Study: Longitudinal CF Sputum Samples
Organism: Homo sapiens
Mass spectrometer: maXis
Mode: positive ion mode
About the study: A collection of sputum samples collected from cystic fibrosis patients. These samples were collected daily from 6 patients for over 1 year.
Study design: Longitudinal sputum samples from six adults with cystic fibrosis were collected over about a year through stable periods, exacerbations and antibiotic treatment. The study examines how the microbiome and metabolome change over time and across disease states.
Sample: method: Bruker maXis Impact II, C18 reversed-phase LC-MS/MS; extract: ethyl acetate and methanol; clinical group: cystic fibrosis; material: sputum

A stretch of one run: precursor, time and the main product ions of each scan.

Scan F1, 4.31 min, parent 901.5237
**10-40%** 302.136 356.214 427.256 487.309 500.305 510.290 529.300 613.395 623.378 642.382 657.340 752.427 770.424 771.426
**40-100%** 415.216 528.298 641.384 901.523

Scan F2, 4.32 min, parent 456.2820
**0-10%** 86.098 189.086 214.150 225.120 227.176 230.157 371.215 422.203 427.713 442.260
**10-40%** 173.125 201.121 242.149 257.124 314.206 353.178 370.209
**40-100%** 229.153

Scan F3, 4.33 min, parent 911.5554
**0-10%** 242.140 425.239 535.292
**10-40%** 229.154 257.126 314.212 326.189 370.204 387.175 483.285 553.291 655.409 665.403 666.396
**40-100%** 570.323 683.406 684.408 911.556

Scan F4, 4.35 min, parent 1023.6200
**0-10%** 158.151 229.154 355.168 520.236 586.307 657.768 710.285 718.138 892.469 901.338 920.814 922.000 928.467 946.284 998.521 1018.881 1021.030
**40-100%** 1023.622

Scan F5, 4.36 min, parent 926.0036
**0-10%** 229.155 473.199 553.378 714.724 726.047 735.402 859.238 861.882 872.390 878.624 882.983 901.408 922.436 924.012 924.222
**10-40%** 923.013 926.007
**40-100%** 922.008

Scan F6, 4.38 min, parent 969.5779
**0-10%** 312.221 365.210 366.226 529.216 640.253 756.341 844.872 856.412
**10-40%** 548.286 643.256 743.406 744.402 966.517 967.500 967.548 968.053
**40-100%** 547.282 969.566

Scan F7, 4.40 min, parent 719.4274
**10-40%** 229.152 246.089 341.213 360.184 440.290 441.290 444.263 455.220 458.239 543.336 554.298 572.326 716.403 717.416 719.423
**40-100%** 359.172 472.257 571.325

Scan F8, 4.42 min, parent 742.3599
**10-40%** 129.099 205.065 233.163 263.144 288.201 328.221 363.195 435.175 465.215 483.227 510.366 576.296 612.296 702.156 734.396 739.414
**40-100%** 215.139 742.356

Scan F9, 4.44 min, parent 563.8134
**40-100%** 86.094 113.075 155.076 174.132 201.126 212.098 284.166 312.155 342.704 368.229 379.235 380.230 397.254 407.216 449.234 519.302 525.732 552.314

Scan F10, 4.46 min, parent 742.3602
**10-40%** 132.983 246.091 266.163 414.278 526.313 668.611 668.972 722.945 723.150 731.723 733.863 734.362 739.150 739.371 739.561 740.132 740.321
**40-100%** 742.354

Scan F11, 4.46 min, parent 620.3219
**0-10%** 132.104 166.083 174.062 188.069 221.087 228.130 328.197 397.184 449.225 573.657 614.478
**10-40%** 120.079 207.114 235.105 236.107 303.152 620.317
**40-100%** 302.148

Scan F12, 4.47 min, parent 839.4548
**0-10%** 86.094 412.231 550.274 608.325 655.011 736.304 753.838 766.731 837.499
**10-40%** 120.077 229.146 481.260 511.300 514.742 539.307 570.313 832.164
**40-100%** 839.458

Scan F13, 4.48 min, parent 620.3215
**0-10%** 219.154 329.143 417.244 503.764 504.268 554.766 564.249 612.310
**10-40%** 208.115 236.108 288.202 302.150 334.176 503.268 564.314 565.314
**40-100%** 207.111 235.106

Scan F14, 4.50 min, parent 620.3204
**0-10%** 160.096 236.111 329.152 503.782 554.775 611.799
**10-40%** 120.076 208.117 214.119 288.200 334.178 417.247 448.218 563.248 564.309 620.316
**40-100%** 207.111 235.107

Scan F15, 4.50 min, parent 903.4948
**0-10%** 173.130 376.181 442.267 478.262 633.364 634.379 677.337 677.832 683.378 843.915 843.977 901.764
**10-40%** 342.199 441.272 477.273 588.343 589.348
**40-100%** 903.495

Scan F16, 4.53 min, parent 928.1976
**0-10%** 274.092 399.176 470.193 742.564 743.436 744.421 751.710 782.844 814.903 836.188 844.425 917.326 923.686 924.007 924.816 925.395 925.453
**40-100%** 928.201

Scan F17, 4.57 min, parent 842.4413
**0-10%** 120.079 263.138 537.296 649.866 680.352 750.984 760.441 833.436
**10-40%** 276.135 279.173 389.219 462.690 536.275 703.875 759.898 760.901 840.351
**40-100%** 842.440

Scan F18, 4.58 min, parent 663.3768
**0-10%** 120.081 147.110 263.139 331.231 332.158 429.287 580.285 588.334 645.839
**10-40%** 86.095 201.121 288.154 442.269 592.358 659.366
**40-100%** 173.127 428.284 591.350

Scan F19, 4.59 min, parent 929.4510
**0-10%** 274.083 277.110 372.160 768.409 769.602 825.121 872.878 899.831 914.436 923.487 924.467 926.439 927.153 929.461
**10-40%** 925.772 927.771
**40-100%** 927.694 927.947

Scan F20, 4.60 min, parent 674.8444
**0-10%** 120.079 159.092 174.131 201.130 343.158 360.206 388.716 513.278 565.302 635.267 652.478 654.350 654.390 672.830
**10-40%** 229.153 264.134 302.175
**40-100%** 263.138

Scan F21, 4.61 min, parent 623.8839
**0-10%** 132.102 150.054 213.160 215.136 244.131 248.115 261.103 444.720 477.256 556.055 558.201 575.831 610.771 622.368
**10-40%** 120.080 185.161
**40-100%** 247.109 622.028

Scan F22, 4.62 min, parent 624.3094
**0-10%** 159.090 166.087 187.138 215.143 247.184 248.114 249.113 284.206 441.736 529.206 549.798 566.720 570.600 606.003
**10-40%** 185.162 213.159
**40-100%** 247.110 622.026

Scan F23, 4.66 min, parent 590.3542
**10-40%** 120.081 200.137 228.132 297.173 298.171 325.184 326.189 343.202 440.288 441.277 443.274 509.269
**40-100%** 201.124 212.101 229.118 341.214 342.205 442.269

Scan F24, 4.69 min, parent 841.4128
**0-10%** 102.053 166.082 201.086 219.095 516.696 659.326 674.816 677.281 820.575
**10-40%** 120.083 276.114 349.147 350.152 741.372 796.895 813.831 825.384
**40-100%** 841.413

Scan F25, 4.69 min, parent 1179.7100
**0-10%** 184.012 215.138 244.102 256.152 310.178 325.179 337.128 840.503 977.936 1061.606 1085.428 1175.397
**10-40%** 442.265 720.435 738.496 740.443
**40-100%** 739.430 1179.721

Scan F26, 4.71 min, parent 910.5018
**0-10%** 87.058 387.221 746.230 879.099
**10-40%** 169.130 230.154 345.156 373.146 425.271 458.245 487.239 583.316 654.356 655.374 682.357 683.367
**40-100%** 229.157 486.234

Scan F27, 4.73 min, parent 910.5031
**10-40%** 110.079 170.135 230.159 373.154 426.277 487.247 583.274 654.356 655.351 683.375 684.353 850.467
**40-100%** 169.133 229.154 425.276 458.238 486.235 682.352

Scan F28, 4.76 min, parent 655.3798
**10-40%** 228.132 231.169 246.089 325.186 360.179 425.247 440.285 443.266 458.246 473.261 554.295 572.329 622.360
**40-100%** 212.101 359.173 442.267 472.257 571.324

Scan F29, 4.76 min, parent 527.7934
**10-40%** 86.096 132.101 185.126 197.127 249.156 265.125 277.153 295.162 296.169 348.192 376.215 406.202 407.206 419.241 447.281 518.294 519.291
**40-100%** 136.073

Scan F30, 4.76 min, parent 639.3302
**10-40%** 159.083 166.084 229.110 230.158 233.110 233.164 261.157 289.151 300.183 334.165 462.288 516.253 578.837 582.239 583.330 614.339 619.363
**40-100%** 229.153

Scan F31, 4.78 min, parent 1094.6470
**0-10%** 173.093 497.320 657.372 667.411 781.444 820.381 849.481 881.256 927.713 945.445 974.899 1035.680 1077.628 1092.991
**10-40%** 439.287 496.313 866.488
**40-100%** 1094.645

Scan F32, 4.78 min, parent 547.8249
**0-10%** 155.079 167.085 314.164 353.225 370.447 423.219 426.848 438.268 444.099 445.653 452.917 468.239 468.275 469.262
**10-40%** 120.076 173.127 183.148
**40-100%** 229.155

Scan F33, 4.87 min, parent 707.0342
**0-10%** 169.094 364.718 512.489 607.626
**10-40%** 132.104 218.093 220.093 230.153 246.086 247.108 300.196 302.149 373.186 449.001 561.667 617.247 662.738
**40-100%** 229.152

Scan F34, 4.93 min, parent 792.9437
**0-10%** 160.094 270.155 560.304 641.706 738.246
**10-40%** 339.285 560.345 560.813 630.664 659.642 690.991 758.419 788.620 790.899 791.395 791.424
**40-100%** 605.555 606.550

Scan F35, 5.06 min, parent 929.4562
**0-10%** 203.085 263.118 345.199 373.182 417.241 504.250 565.323 603.293 619.282 643.157 737.874 741.360 835.977 852.391 881.504 916.913 926.984
**40-100%** 929.451

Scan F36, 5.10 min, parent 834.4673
**0-10%** 159.077 234.126 519.214 564.322 646.670 759.955 776.483 798.269 811.446
**10-40%** 322.151 450.239 563.321 746.924 775.472 779.374 802.368 802.462
**40-100%** 834.463

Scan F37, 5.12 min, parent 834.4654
**0-10%** 262.121
**10-40%** 234.122 322.142 323.141 390.176 451.239 519.216 564.321 662.392 663.388 666.292 746.913 775.466 776.474 779.362
**40-100%** 450.237 563.324 834.462

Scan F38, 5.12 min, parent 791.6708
**0-10%** 185.164 229.147 283.014 339.657 360.210 546.219 551.057 565.299 626.035 651.559 787.159 788.424
**10-40%** 604.531 606.553 607.555 789.424 791.660
**40-100%** 605.546

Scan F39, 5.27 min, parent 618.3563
**10-40%** 390.676 421.137
**40-100%** 88.036 200.142 231.167 249.125 277.117 298.118 327.240 341.275 374.171 386.155 503.278 503.777 552.812 602.327 615.302 618.354

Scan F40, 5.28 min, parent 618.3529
**10-40%** 101.067 168.068 235.091 340.257 390.696 448.238 502.193
**40-100%** 120.078 132.098 185.162 213.158 231.171 258.101 390.181 503.282 513.947 519.210 615.323

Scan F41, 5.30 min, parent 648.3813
**0-10%** 217.141 245.127 315.161 345.208 357.177 457.277 467.266 485.277 553.333 571.360
**10-40%** 230.158 428.247 470.260 598.357 640.375 645.144 646.153
**40-100%** 229.152

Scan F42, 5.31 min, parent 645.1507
**0-10%** 287.176
**10-40%** 197.038 240.141 343.155 357.176 383.237 407.124 408.124 411.100 413.095 431.100 451.106 470.127 485.270 496.297
**40-100%** 229.154 469.119 645.152

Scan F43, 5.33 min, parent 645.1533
**0-10%** 145.055 209.072 389.115 411.241 452.111 470.123
**10-40%** 197.040 229.156 407.115 411.096 412.104 429.101 431.103 433.096 449.106 451.110
**40-100%** 469.122 645.151

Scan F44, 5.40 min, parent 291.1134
**0-10%** 133.049 144.048 148.896 159.064 166.063 204.056 212.087 218.058 219.061 247.116 268.139 269.077
**10-40%** 131.048 183.091 184.094 215.082
**40-100%** 197.039 211.086

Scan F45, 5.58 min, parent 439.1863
**0-10%** 84.061 114.033 129.099 132.042 150.090 194.088 198.994 207.048 240.046 258.878 277.137 348.109 365.113 389.095
**10-40%** 170.023 383.118
**40-100%** 188.034 206.043

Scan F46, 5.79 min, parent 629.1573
**0-10%** 197.039 229.094 431.126 455.139
**10-40%** 435.116 454.126 611.151 629.154
**40-100%** 453.122

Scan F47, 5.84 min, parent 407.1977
**0-10%** 120.074 181.102 191.049 196.147 223.022 249.124 252.006 256.000 279.186 301.909 339.232 393.228
**10-40%** 148.059 172.036 255.060 315.109 333.119
**40-100%** 190.048

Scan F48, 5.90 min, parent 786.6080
**0-10%** 97.105 120.067 186.089 204.091 207.993 214.040 295.187 339.286 534.241 601.519 680.864 737.966 784.582
**10-40%** 603.529 604.539 606.549
**40-100%** 184.073 605.545

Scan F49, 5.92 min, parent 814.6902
**0-10%** 112.023 201.084 204.084 274.088 341.316 479.318 534.807 605.552 627.549 628.529 629.315 812.561
**10-40%** 264.264 606.549 629.554 631.565
**40-100%** 184.073 207.999

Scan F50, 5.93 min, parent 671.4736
**0-10%** 130.104 136.077 138.057 141.101 197.161 225.128 243.144 404.253 548.426
**10-40%** 187.127 435.333 453.342 567.431 568.443
**40-100%** 129.101 186.124 566.429 671.473

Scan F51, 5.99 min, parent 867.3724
**0-10%** 215.135 216.117 265.256 355.229 370.177 593.829 603.531 604.534 606.551 735.090 830.856 852.381 864.678
**10-40%** 437.191 454.170 455.167 605.549
**40-100%** 453.169

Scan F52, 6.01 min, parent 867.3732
**0-10%** 101.107 159.077 187.140 201.118 332.199 342.321 382.241 430.098 437.188 447.080 455.159 603.524 604.538 648.062 691.780
**10-40%** 454.179 605.540
**40-100%** 453.167

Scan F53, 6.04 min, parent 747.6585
**0-10%** 201.122 281.142 505.297 569.296 604.548 702.132 728.664
**10-40%** 86.094 185.136 361.274 438.194 483.322 603.548 606.565 609.513
**40-100%** 184.073 437.191 605.549

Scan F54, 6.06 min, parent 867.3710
**0-10%** 185.165 249.163 250.908 302.128 343.206 437.192 455.165 456.173 564.195 603.374 603.534 606.555 778.392 788.360 789.368
**10-40%** 454.167 605.551
**40-100%** 453.168

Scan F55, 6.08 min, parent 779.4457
**0-10%** 416.298 497.208 568.310 591.568 695.406
**10-40%** 200.072 217.139 337.266 346.180 385.291 415.208 438.196 515.802 592.571 606.314 607.323 776.548
**40-100%** 437.188

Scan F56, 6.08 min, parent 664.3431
**0-10%** 173.131 249.169 331.195 375.128 385.188 582.332 590.347 602.224 607.869 633.351 643.394 645.958
**10-40%** 138.045 250.232 274.103 438.200 610.818
**40-100%** 437.194

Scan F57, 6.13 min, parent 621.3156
**10-40%** 157.135 491.315 550.235 564.941
**40-100%** 136.073 137.075 207.134 217.096 237.109 249.154 283.017 454.328 502.790 509.713 546.152 552.303 619.279 621.314

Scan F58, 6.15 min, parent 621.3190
**10-40%** 105.071 137.080 147.044 203.183 242.142 277.147 283.017 337.276 514.269 570.279 576.066 576.314 578.811 605.536 607.792 619.285
**40-100%** 136.073 249.159

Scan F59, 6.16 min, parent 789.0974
**0-10%** 277.151 339.287 518.299 559.300 603.537 604.533 607.550 672.380 673.367 760.430 782.429 782.936 786.600 787.595
**10-40%** 184.072 488.256 606.551
**40-100%** 605.548

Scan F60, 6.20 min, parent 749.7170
**10-40%** 136.077 348.196 419.224 437.191 462.247 518.301 607.552 695.345 746.597 747.569 747.609 749.717
**40-100%** 184.070 249.158 277.152 361.275 605.549 606.546

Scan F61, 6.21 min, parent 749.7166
**10-40%** 136.073 185.075 250.159 348.195 354.143 361.273 419.235 577.515 606.553 607.561 609.521 744.715 746.601 747.600
**40-100%** 184.071 249.157 277.154 605.546

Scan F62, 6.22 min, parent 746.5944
**0-10%** 631.388
**10-40%** 136.074 157.133 243.107 278.157 348.188 385.271 419.234 518.298 558.330 603.539 606.555 744.180 744.386
**40-100%** 184.072 249.157 277.154 605.548

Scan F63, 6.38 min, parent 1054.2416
**0-10%** 147.079 340.161 341.303 471.260 472.262 559.292 585.322 585.743 665.320 801.337 820.567 876.878 926.500 987.298
**10-40%** 263.132 359.171 1054.247
**40-100%** 358.172

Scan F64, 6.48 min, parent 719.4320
**0-10%** 145.048 160.111 183.139 201.117 231.113 248.144 253.111 268.224 363.164 499.173 578.510 712.759
**10-40%** 185.075 200.102 339.263 356.291 577.516
**40-100%** 184.072

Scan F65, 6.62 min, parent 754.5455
**0-10%** 147.113 184.072 200.137 268.227 282.279 337.273 339.298 363.293 383.276 468.359 489.733 496.353
**10-40%** 260.199 361.271 382.270 467.360 495.350
**40-100%** 754.544

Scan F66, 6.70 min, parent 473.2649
**0-10%** 144.860 195.000 222.100 295.161 421.219 431.259 433.341 434.234 449.195
**10-40%** 313.274 415.219
**40-100%** 433.232

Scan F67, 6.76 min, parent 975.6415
**0-10%** 478.320 498.345 518.316 523.367 544.335 575.864
**10-40%** 184.071 497.344 522.352
**40-100%** 496.340

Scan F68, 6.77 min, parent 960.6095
**0-10%** 184.070 481.316
**10-40%** 340.292 480.305
**40-100%** 339.287

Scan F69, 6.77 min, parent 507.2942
**0-10%** 493.202
**10-40%** 104.105 107.082 155.011 164.004 167.045 176.990 184.077 353.258 364.292 415.216 419.058 433.239 489.253 504.305
**40-100%** 195.002 313.270 363.289

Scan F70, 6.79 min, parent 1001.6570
**0-10%** 104.105 136.080 251.957 302.310 339.292 366.130 519.273 519.319 574.916 629.616 630.612 908.853
**10-40%** 138.052 518.326 523.348 544.332
**40-100%** 184.072 522.355

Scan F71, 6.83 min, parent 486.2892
**0-10%** 104.105 109.100 154.030 155.010 173.017 185.079 216.136 221.225 248.903 257.254 275.251 315.281 342.296 483.359
**10-40%** 98.982 184.071 314.275
**40-100%** 313.272

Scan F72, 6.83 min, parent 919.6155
**0-10%** 184.074 397.269 398.277 442.322 463.301 524.246 744.395
**10-40%** 340.291 422.299 422.331 441.315 462.295 481.313 482.305 482.360
**40-100%** 339.287 440.312 480.306

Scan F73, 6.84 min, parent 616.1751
**10-40%** 124.041 126.052 136.076 138.053 144.065 215.148 239.988 249.255 296.334 302.310 303.298 457.237 475.205 555.161 558.174
**40-100%** 264.270 284.292 557.159

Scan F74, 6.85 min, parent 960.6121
**0-10%** 104.105 216.061 340.289 463.303 522.351
**10-40%** 339.288 462.297 481.309 482.358 483.362
**40-100%** 480.307
